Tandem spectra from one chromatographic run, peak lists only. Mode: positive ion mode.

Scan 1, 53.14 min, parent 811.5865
m/z,rel_int %
184.0392,100
185.0304,33
186.0493,20
187.0279,4

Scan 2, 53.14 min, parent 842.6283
m/z,rel_int %
657.6107,100
184.0287,28
824.6614,18
656.6303,17
784.5798,11
655.6957,10
782.6392,7
701.6908,5
783.5795,5
658.8202,3
744.6594,3
522.4344,2
184.9724,2

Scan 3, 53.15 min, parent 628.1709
m/z,rel_int %
237.0775,100
239.0741,40
238.0781,27

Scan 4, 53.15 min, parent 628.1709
m/z,rel_int %
237.0168,100
238.9800,47
238.0161,32
579.1614,12
611.2223,11
610.5560,4
341.3991,3
355.0251,3

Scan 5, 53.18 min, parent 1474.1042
m/z,rel_int %
784.5865,100
690.5623,89
798.7245,18
704.5536,13
1415.1003,7
967.5538,6
783.6772,3
873.6396,3
691.4713,3

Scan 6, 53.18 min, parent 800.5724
m/z,rel_int %
183.9996,100
782.5432,86
741.5302,23
740.5392,21
617.5592,8
415.3444,7
783.3837,4
414.3078,4
416.3430,4
616.5447,3
659.5945,3
184.7941,3
742.5175,3
520.4319,2
522.4783,2
387.2548,2

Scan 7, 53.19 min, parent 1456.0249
m/z,rel_int %
575.5591,100
599.5455,85
740.5181,85
716.5595,71
736.7291,26
600.6143,25
766.6172,24
690.7079,21
735.5948,16
949.5342,14
1437.9568,12
739.4529,11
839.4340,8
721.9398,7
780.6766,6
1138.8809,5
738.2416,5
724.5762,4
450.3505,4
313.1153,4
1251.0498,3

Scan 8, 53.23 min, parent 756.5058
m/z,rel_int %
615.4940,100
184.0172,40
738.5078,28
601.5092,25
695.4543,10
697.5791,6
597.5782,5
600.5471,5
713.5835,5
290.2518,4
313.2767,3
696.6803,2

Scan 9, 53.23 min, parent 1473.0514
m/z,rel_int %
783.5913,100
782.5911,87
690.6490,65
691.5895,52
797.6777,13
705.6830,12
1413.9709,11
704.6721,11
796.7161,11
690.0126,8
966.8933,8
784.5555,6
965.6738,5
688.5514,4
785.5067,3
874.4402,3
815.8075,3
692.5969,2

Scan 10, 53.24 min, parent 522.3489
m/z,rel_int %
504.3959,100
256.2325,50
184.0308,34
284.2460,27
266.2509,14
503.2951,13
505.3748,4
280.9663,3

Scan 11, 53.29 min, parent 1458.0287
m/z,rel_int %
576.5616,100
599.6163,82
742.5344,70
717.6909,53
600.5496,49
740.6629,45
575.6545,39
601.6041,36
716.5843,31
741.6428,31
674.4218,25
577.3403,24
809.5554,23
313.0895,19
779.8781,15
718.3678,15
781.9810,13
784.6399,10
688.3483,3

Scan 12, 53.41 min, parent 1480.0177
m/z,rel_int %
790.6289,100
690.5678,74
759.5980,47
760.5948,37
721.5757,36
599.5753,36
740.5326,18
720.6145,17
734.5615,16
758.5869,14
804.5941,13
732.5931,12
733.6184,12
774.8381,11
696.0712,10
784.7982,10
704.6324,10
722.6159,9
747.7311,7
736.6582,6
772.6830,6
785.9707,6
748.6501,6
905.8754,6
773.5352,6
735.6219,6
775.7002,5
694.6450,5
1433.9875,5
1420.9546,5
788.6096,5
691.5499,5
764.5156,4
914.7018,4
787.7086,4
799.9570,4

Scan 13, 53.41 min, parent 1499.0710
m/z,rel_int %
809.6096,100
808.6639,59
690.6251,58
691.5767,39
791.5858,17
1440.2668,15
992.6699,11
823.7261,10
807.7284,6
822.6497,5
873.9684,5
792.7480,5
975.2866,5
693.6889,5
793.5815,5
708.5486,4
692.6222,4
806.9290,4
715.4677,4
810.8322,4
704.6095,4
1358.2391,3
783.7303,3
707.6204,3
706.2678,3
759.1680,3
674.7055,3
782.7642,3
775.6580,3
450.6768,3
856.6047,2
779.6094,2
695.1361,2
916.8867,2
733.8738,2
1438.9095,2

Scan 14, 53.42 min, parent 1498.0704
m/z,rel_int %
808.6617,100
690.6223,84
791.6671,19
792.7285,17
822.5546,17
707.5734,14
790.6783,13
1439.1604,8
873.6846,7
991.6882,6
704.5151,6
705.6390,6
809.5995,5
716.7122,5
706.5833,4
806.7107,3
1437.0358,3
708.5852,3
893.7765,3
782.6504,3
722.8104,2
820.6780,2
807.7036,2
990.7958,2
691.4305,2
789.4662,2
655.7494,2
975.6379,2

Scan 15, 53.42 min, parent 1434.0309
m/z,rel_int %
576.5950,100
575.5734,99
717.5901,74
650.4825,48
716.5248,38
676.4552,35
718.6178,27
706.5712,23
688.8462,15
817.6566,14
742.5663,11
784.6304,11
577.6417,10
732.8513,10
1291.8210,10
677.1689,8
738.8073,8
1293.2640,8
574.3757,8
678.5573,7
873.5231,7
461.4060,7
702.4916,7
746.6129,7
1389.9412,6
980.7853,6
664.7024,6
691.6074,5
761.4922,4
1336.1311,4
1129.6569,4
630.0105,2

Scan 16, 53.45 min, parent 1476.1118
m/z,rel_int %
692.5442,100
784.5675,82
785.5807,22
691.5348,17
798.6173,16
786.6084,13
706.6357,11
690.5089,10
967.7487,9
1417.1550,7
693.5858,4
800.7042,3
968.6447,2
875.6443,2

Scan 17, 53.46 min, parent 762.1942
m/z,rel_int %
184.0720,100
185.0756,24
186.0761,18
621.4813,13
164.0074,4
355.0662,3
599.4973,3
187.0793,2
357.0631,2

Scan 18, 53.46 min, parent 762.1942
m/z,rel_int %
184.0333,100
621.5198,52
719.4310,31
185.0336,31
186.0266,26
371.1272,22
355.0788,22
373.0762,19
447.2074,14
357.0451,14
372.0892,13
356.0538,11
431.2014,6
445.1166,6
446.1062,5
744.6538,4
187.0931,4
429.1037,4
267.1030,4
577.6229,3
639.6234,3
430.0030,3
341.2857,3
607.5948,2

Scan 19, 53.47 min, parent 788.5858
m/z,rel_int %
184.0718,100
186.0761,28
185.0753,26
647.4961,18
164.0071,14
120.9652,10
625.5162,7
187.0794,6
124.9991,2

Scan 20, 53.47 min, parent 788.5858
m/z,rel_int %
745.4739,100
647.4963,95
184.0532,31
603.6780,27
648.5640,17
746.5177,12
185.0698,12
186.0696,11
665.4966,8
187.0606,3

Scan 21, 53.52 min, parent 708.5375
m/z,rel_int %
184.0720,100
185.0756,24
186.0762,11
708.5358,3

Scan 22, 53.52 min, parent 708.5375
m/z,rel_int %
183.9816,100
184.9792,30
185.9986,12
690.4122,3

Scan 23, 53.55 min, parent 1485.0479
m/z,rel_int %
184.0721,100
1233.5264,12
185.0765,12
1403.4967,8
124.9997,6
547.7989,6
1191.7206,6
358.2821,6
1120.9015,5
780.8456,5
981.3490,5
618.2842,5
1298.4531,5
181.8562,4
313.7904,4
279.1956,4
434.0395,4
1030.8539,4

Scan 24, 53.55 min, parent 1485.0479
m/z,rel_int %
693.6445,100
792.6265,70
791.6708,60
694.6227,59
793.6783,45
790.5948,43
692.5283,41
627.5424,31
626.5302,25
877.6649,24
695.6390,23
628.5400,22
784.6290,17
767.8981,16
976.7402,14
806.7262,13
769.7998,12
708.7329,11
782.6409,11
807.5944,11
974.6785,10
768.6429,9
577.5722,9
625.5968,9
805.7510,8
967.5540,8
717.7073,8
733.8258,7
576.4437,7
766.6331,7
876.7914,7
678.6290,6
691.7090,6
926.5402,6
706.4636,6
973.6711,6

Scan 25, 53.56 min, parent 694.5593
m/z,rel_int %
184.0720,100
185.0756,26
186.0763,12
124.9991,3

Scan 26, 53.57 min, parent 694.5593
m/z,rel_int %
183.9818,100
184.9886,34
186.0236,11

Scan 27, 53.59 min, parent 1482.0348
m/z,rel_int %
692.5304,100
790.6520,89
625.6372,32
766.6147,30
973.6117,17
716.4368,13
575.5538,12
804.6111,12
791.8220,9
706.6219,9
1423.0928,5
792.5240,5
1341.0237,3
857.6530,3
693.3076,3
777.8336,2

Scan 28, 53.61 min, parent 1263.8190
m/z,rel_int %
784.7281,100
480.4259,76
956.7905,30
971.6503,29
798.7277,27
969.7501,26
506.3513,25
786.8083,24
783.7479,19
972.8491,16
1263.8208,16
747.4080,13
1221.0605,10
614.6468,9
758.6478,6
760.6580,3

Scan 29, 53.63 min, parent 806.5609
m/z,rel_int %
747.5297,100
184.0377,55
623.5363,19
746.6899,4
788.5676,4
748.5527,2

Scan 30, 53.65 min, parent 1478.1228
m/z,rel_int %
693.5712,100
785.6303,71
692.5529,64
732.5880,48
694.5767,44
746.5482,41
786.6893,38
784.6255,27
720.6013,23
758.5685,19
1419.1646,18
969.6647,16
707.6820,14
799.7611,11
800.7161,11
798.8129,11
760.6500,10
968.7576,9
967.8094,8
706.8218,5
915.7024,5
708.6117,5
695.4171,4
876.6367,3
817.6339,3
772.4772,3
929.6810,3

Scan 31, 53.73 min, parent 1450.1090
m/z,rel_int %
692.5745,100
693.5740,86
759.6058,82
758.5717,66
773.6003,13
772.5712,10
1392.1869,9
942.7344,9
707.7208,9
941.5901,7
706.6908,6
760.5664,3
694.5730,2
875.7277,2
876.6274,2

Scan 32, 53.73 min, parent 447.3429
m/z,rel_int %
289.0785,100
141.0287,67
307.1391,37
149.0282,7
431.1893,4
287.7953,3

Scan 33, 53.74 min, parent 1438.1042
m/z,rel_int %
692.5182,100
746.5674,72
706.6354,14
760.5679,13
929.5601,9
732.5535,5
875.5854,4
1379.0057,4
747.5732,3
693.3871,2

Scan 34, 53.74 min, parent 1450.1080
m/z,rel_int %
692.5897,100
758.5551,65
772.5924,13
706.6800,10
941.6592,9
1391.0179,4
875.6582,3
759.5381,2

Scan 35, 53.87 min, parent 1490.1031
m/z,rel_int %
785.5970,100
784.5864,87
706.5521,74
707.5312,70
798.6119,15
799.6056,14
758.5449,13
759.5869,11
732.5726,10
720.6122,9
1432.0867,8
721.5610,8
968.6764,7
733.5025,7
889.7074,6
967.6836,6
890.7142,5
708.4783,4
786.8362,3
705.8168,2

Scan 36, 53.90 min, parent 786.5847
m/z,rel_int %
184.0539,100
185.0045,30
186.0131,12

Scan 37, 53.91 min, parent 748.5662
m/z,rel_int %
184.0621,100
364.2459,52
185.0445,28
385.2984,24
730.6083,18
388.2524,16
186.0082,10
390.2523,10
624.5526,9
361.3280,4
362.3121,3

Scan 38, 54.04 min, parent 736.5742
m/z,rel_int %
184.0802,100
185.0180,29
186.0148,11

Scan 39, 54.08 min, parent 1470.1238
m/z,rel_int %
735.5717,100
736.5690,61
734.5862,54
749.6224,15
750.5741,9
748.6695,8
1411.0315,7
918.6593,5
919.7057,4

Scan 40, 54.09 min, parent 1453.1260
m/z,rel_int %
719.5979,100
718.6137,95
734.5986,61
735.6138,56
749.5944,14
748.5760,13
732.6093,13
918.7515,9
733.6884,8
1394.1934,8
917.7795,7
736.7355,5
901.8436,5
717.6216,5
720.2687,4
902.7173,3

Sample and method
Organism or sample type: Mus musculus
Sample: material: lung; strain: C57BL/6J; method: LC-MS/MS lipidomics, HSS T3 column, Velos Orbitrap, positive mode
Dataset: Lipidomics reveals dramatic lipid compositional changes in the maturing postnatal lung
